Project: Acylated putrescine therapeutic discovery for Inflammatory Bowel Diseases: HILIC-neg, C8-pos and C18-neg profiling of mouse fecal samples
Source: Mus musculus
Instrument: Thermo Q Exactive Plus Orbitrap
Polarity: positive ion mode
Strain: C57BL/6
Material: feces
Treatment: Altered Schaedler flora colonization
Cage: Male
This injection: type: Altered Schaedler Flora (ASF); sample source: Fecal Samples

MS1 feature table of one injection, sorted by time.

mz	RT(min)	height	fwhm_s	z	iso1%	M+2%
630.463	6.56	4.3e5	3	-	-	-
435.325	6.56	3.2e5	3	1	35	-
623.419	6.56	2.5e5	2	-	-	-
722.855	6.56	3.7e5	6	-	-	-
922.747	6.56	8.9e5	5	-	-	-
924.755	6.56	2.6e5	5	-	-	-
971.753	6.57	9.0e5	3	1	58	-
668.812	6.57	4.1e5	5	-	-	-
639.126	6.57	3.7e5	6	3	101	-
778.633	6.57	3.3e5	12	-	-	-
600.446	6.58	4.7e5	6	3	76	-
654.136	6.58	4.5e5	3	3	71	-
722.520	6.58	2.8e5	6	1	53	-
520.377	6.58	2.6e5	4	-	-	-
601.387	6.58	5.6e5	5	1	42	-
571.094	6.58	3.5e5	6	-	-	-
586.103	6.58	3.1e5	7	-	-	-
397.383	6.59	1.1e6	6	1	32	-
923.751	6.59	6.1e5	5	-	-	-
737.531	6.59	3.1e5	5	-	-	-
323.295	6.59	1.3e6	4	1	23	-
798.495	6.59	6.9e5	6	1	41	18
281.248	6.59	5.0e5	4	1	24	-
263.237	6.59	4.8e5	4	1	20	-
345.277	6.59	3.8e5	4	1	21	-
570.439	6.59	2.8e5	5	-	-	-
599.446	6.59	2.4e5	4	-	-	-
869.636	6.59	2.4e5	3	2	75	-
546.400	6.60	3.4e5	10	-	-	-
585.769	6.60	3.3e5	6	-	-	-
592.493	6.60	2.9e5	11	-	-	-
354.337	6.60	2.3e5	6	-	-	-
340.321	6.60	1.0e6	4	1	23	-
653.801	6.60	3.2e5	7	-	-	-
609.776	6.60	3.0e5	9	3	108	-
624.785	6.60	3.6e5	5	3	57	-
411.326	6.62	1.3e6	4	1	35	-
395.368	6.62	9.6e5	5	1	28	-
410.318	6.62	9.2e5	8	-	-	-
428.352	6.62	5.3e5	8	-	-	-
351.323	6.62	4.5e5	5	-	-	-
693.504	6.62	4.0e5	7	-	-	-
707.845	6.62	3.6e5	6	3	105	-
575.467	6.62	2.5e5	26	-	-	-
847.623	6.62	2.5e5	7	2	80	-
471.381	6.62	2.3e5	4	-	-	-
595.435	6.62	2.8e5	8	3	74	-
556.753	6.62	2.4e5	8	-	-	-
433.308	6.63	4.7e5	5	1	38	-
432.300	6.63	2.8e5	5	-	-	-
934.748	6.63	2.5e5	5	1	67	25
593.461	6.64	7.3e5	4	-	-	-
409.312	6.64	4.6e5	7	-	-	-
449.282	6.64	3.3e5	3	-	-	-
810.495	6.64	3.2e5	4	-	-	-
825.610	6.64	2.7e5	9	1	70	-
477.369	6.64	3.9e5	9	1	32	-
613.387	6.64	3.5e5	4	1	43	-
556.419	6.64	2.8e5	6	-	-	-
450.358	6.65	9.1e5	9	-	-	-
693.169	6.65	3.9e5	7	-	-	-
595.100	6.65	3.2e5	7	1	38	-
826.112	6.65	2.5e5	7	2	77	-
678.494	6.66	3.6e5	8	3	115	-
580.760	6.66	2.4e5	8	3	70	-
663.818	6.66	4.7e5	8	-	-	-
649.811	6.66	3.4e5	6	-	-	-
693.839	6.66	2.3e5	7	-	-	-
429.373	6.67	1.2e6	5	1	32	-
803.597	6.67	3.2e5	9	1	42	-
457.272	6.67	2.6e5	9	-	-	-
451.354	6.68	4.6e5	6	1	37	-
782.085	6.68	7.3e5	10	-	-	-
425.339	6.68	5.2e5	4	-	-	-
804.098	6.68	2.8e5	6	-	-	-
702.500	6.68	2.4e5	9	1	36	-
664.153	6.68	4.5e5	7	3	66	-
354.270	6.69	4.5e5	73	-	-	-
350.342	6.70	9.3e5	5	1	27	-
649.143	6.70	4.4e5	9	3	114	-
527.067	6.70	3.9e5	10	3	101	-
381.334	6.70	2.6e5	4	1	22	-
781.584	6.71	8.5e5	9	1	42	-
635.136	6.71	2.9e5	7	-	-	-
687.824	6.71	2.5e5	5	3	111	-
634.467	6.73	4.2e5	8	-	-	-
673.148	6.73	2.5e5	8	3	133	-
756.543	6.73	2.4e5	7	-	-	-
583.418	6.73	2.3e5	9	-	-	-
393.315	6.73	1.3e6	4	1	34	-
580.435	6.73	8.7e5	5	1	37	7
538.387	6.74	2.4e5	5	-	-	-
598.433	6.74	5.0e5	4	-	-	-
634.801	6.74	4.8e5	7	-	-	-
450.431	6.75	1.0e6	4	1	33	-
591.418	6.75	5.9e5	16	1	42	-
619.791	6.75	5.4e5	7	3	88	-
605.451	6.75	4.3e5	7	-	-	-
741.867	6.75	3.0e5	7	3	94	-
756.877	6.76	3.0e5	6	-	-	-
620.456	6.77	3.7e5	6	1	33	-
643.797	6.77	3.2e5	7	3	102	-
658.473	6.77	3.0e5	8	3	97	-
582.473	6.78	7.0e5	4	1	43	10
605.116	6.78	4.4e5	8	-	-	-
624.446	6.79	9.9e5	4	1	42	-
727.526	6.79	4.4e5	6	3	70	-
590.441	6.80	4.3e5	6	3	104	-
605.785	6.80	2.9e5	7	-	-	-
712.516	6.80	4.6e5	6	3	87	-
936.763	6.81	7.8e5	6	1	61	24
698.509	6.81	3.9e5	4	-	-	-
727.191	6.81	3.4e5	7	-	-	-
629.122	6.81	3.2e5	6	3	100	-
854.631	6.81	2.8e5	9	-	-	-
957.738	6.81	2.7e5	6	1	62	-
661.399	6.81	5.6e5	5	1	42	12
876.644	6.81	3.3e5	7	2	81	-
614.448	6.81	2.9e5	7	-	-	-
586.431	6.81	2.7e5	9	-	-	-
713.185	6.81	3.6e5	5	-	-	-
729.386	6.81	3.5e5	4	1	35	-
675.415	6.81	2.5e5	5	-	-	-
567.420	6.82	1.1e6	5	-	-	-
813.514	6.82	9.2e5	6	-	-	-
575.765	6.82	4.8e5	8	-	-	-
549.410	6.82	3.0e5	5	-	-	-
600.106	6.82	2.3e5	9	-	-	-
569.433	6.82	1.4e6	6	1	35	6
653.454	6.82	1.2e6	9	1	48	14
424.333	6.82	8.9e5	4	-	-	-
585.431	6.82	7.0e5	5	-	-	-
616.406	6.82	6.2e5	7	-	-	-
697.841	6.82	5.5e5	7	3	110	-
667.415	6.82	4.9e5	5	-	-	-
352.357	6.82	4.8e5	4	1	26	-
855.133	6.82	3.1e5	8	2	66	-
606.450	6.82	2.6e5	4	1	40	-
636.457	6.82	2.5e5	5	-	-	-
442.368	6.82	2.4e5	4	1	33	-
539.146	6.82	2.3e5	7	-	-	-
425.341	6.83	1.4e6	4	-	-	-
608.488	6.83	6.1e5	6	1	45	-
832.618	6.83	3.9e5	7	2	99	-
635.451	6.83	3.5e5	4	-	-	-
447.323	6.83	3.4e5	5	-	-	-
423.326	6.83	7.9e5	4	-	-	-
683.499	6.83	6.2e5	7	1	22	-
683.834	6.84	3.5e5	7	-	-	-
433.331	6.84	7.3e5	8	1	30	-
576.100	6.84	4.5e5	8	-	-	-
426.345	6.84	4.3e5	4	-	-	-
599.772	6.84	2.7e5	8	-	-	-
929.706	6.84	2.5e5	6	-	-	-
657.433	6.85	6.2e5	5	1	45	-
561.425	6.85	3.9e5	7	-	-	-
602.437	6.85	3.5e5	6	-	-	-
614.782	6.85	3.3e5	8	-	-	-
814.516	6.85	2.7e5	7	-	-	-
1053.125	6.85	3.2e5	4	2	107	-
810.605	6.86	9.4e5	9	2	87	-
722.181	6.86	2.3e5	4	-	-	-
653.814	6.86	6.4e5	9	-	-	-
546.415	6.86	6.3e5	9	-	-	-
668.490	6.86	6.3e5	7	3	93	-
683.165	6.86	5.0e5	7	-	-	-
547.084	6.86	3.5e5	9	-	-	-
413.378	6.87	5.3e5	4	1	32	-
811.608	6.87	4.5e5	9	-	-	-
561.090	6.87	4.4e5	7	-	-	-
423.345	6.88	3.4e5	4	1	26	-
654.149	6.88	6.8e5	8	-	-	-
597.683	6.88	2.5e5	4	-	-	-
379.318	6.88	2.4e5	4	-	-	-
561.759	6.88	2.3e5	7	-	-	-
453.370	6.89	7.4e5	5	1	35	-
546.749	6.89	6.2e5	10	-	-	-
654.483	6.89	3.9e5	8	-	-	-
775.890	6.89	2.3e5	7	3	137	-
399.347	6.89	2.3e5	5	-	-	-
692.496	6.89	2.6e5	7	3	104	-
586.677	6.90	3.0e5	6	-	-	-
761.214	6.91	2.9e5	7	-	-	-
439.355	6.91	2.6e5	6	-	-	-
599.447	6.92	7.8e5	3	1	48	-
639.139	6.92	7.4e5	7	3	83	-
575.670	6.92	2.9e5	7	-	-	-
761.549	6.93	3.5e5	6	3	75	-
833.482	6.93	2.5e5	5	-	-	-
575.921	6.93	2.3e5	5	-	-	-
624.464	6.94	6.2e5	7	3	101	-
663.145	6.94	3.4e5	5	1	26	-
648.804	6.94	3.0e5	9	-	-	-
732.198	6.94	4.4e5	9	3	80	-
746.539	6.94	3.6e5	6	3	125	-
905.665	6.94	2.6e5	7	-	-	-
564.664	6.95	2.7e5	7	-	-	-
747.208	6.96	2.8e5	7	-	-	-
516.478	6.96	3.9e5	4	1	39	-
553.657	6.96	3.2e5	5	-	-	-
